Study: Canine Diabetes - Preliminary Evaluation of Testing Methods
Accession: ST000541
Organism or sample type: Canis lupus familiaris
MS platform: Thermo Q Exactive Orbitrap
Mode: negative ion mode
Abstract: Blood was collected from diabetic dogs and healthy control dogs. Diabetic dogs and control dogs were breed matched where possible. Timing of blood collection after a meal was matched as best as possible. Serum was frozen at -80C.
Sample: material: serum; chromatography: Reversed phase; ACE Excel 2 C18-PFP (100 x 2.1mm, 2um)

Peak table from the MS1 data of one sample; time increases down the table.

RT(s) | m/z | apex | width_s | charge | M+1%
133 | 206.0490 | 2.0e5 | 4 | - | -
134 | 100.9878 | 1.4e5 | 1 | - | -
135 | 100.9878 | 1.4e5 | 1 | - | -
135 | 206.9883 | 9.6e4 | 3 | - | -
135 | 185.0066 | 2.8e5 | 3 | - | -
135 | 121.0328 | 6.1e5 | 3 | - | -
135 | 228.9963 | 3.7e5 | 3 | 1 | 7
135 | 257.0277 | 1.1e5 | 2 | - | -
136 | 99.0085 | 1.9e5 | 8 | - | -
136 | 139.0013 | 1.3e5 | 3 | - | -
136 | 334.9556 | 7.4e4 | 3 | - | -
136 | 73.0289 | 3.9e5 | 5 | - | -
136 | 174.9776 | 1.3e5 | 3 | - | -
137 | 332.0732 | 2.7e5 | 3 | 1 | 13
137 | 243.0483 | 2.6e5 | 3 | 1 | 10
137 | 288.0836 | 2.1e5 | 4 | 1 | 14
137 | 242.0780 | 2.6e5 | 3 | 1 | 6
137 | 197.8078 | 7.5e4 | 4 | - | -
137 | 346.1251 | 1.3e5 | 2 | - | -
138 | 89.0096 | 2.5e5 | 15 | - | -
138 | 320.9773 | 2.0e5 | 5 | - | -
138 | 100.9878 | 1.9e5 | 4 | - | -
138 | 276.9875 | 3.4e5 | 5 | 1 | 5
138 | 359.0272 | 8.6e4 | 4 | - | -
138 | 215.0731 | 5.2e5 | 4 | - | -
138 | 261.0063 | 8.8e4 | 3 | - | -
138 | 216.9932 | 7.2e4 | 4 | - | -
138 | 101.0242 | 6.5e5 | 5 | 1 | 6
138 | 349.0812 | 1.2e5 | 2 | 1 | 11
138 | 297.0563 | 1.3e5 | 3 | - | -
138 | 193.0096 | 1.3e5 | 4 | - | -
138 | 163.0248 | 1.2e5 | 4 | - | -
139 | 291.0396 | 5.2e5 | 3 | - | -
139 | 202.9639 | 1.8e5 | 5 | - | -
139 | 335.0295 | 1.3e5 | 3 | - | -
139 | 231.0451 | 1.1e5 | 3 | - | -
139 | 148.0330 | 8.9e4 | 4 | - | -
139 | 162.9954 | 1.8e5 | 4 | - | -
139 | 214.0768 | 1.3e5 | 3 | - | -
139 | 246.9545 | 1.3e5 | 4 | - | -
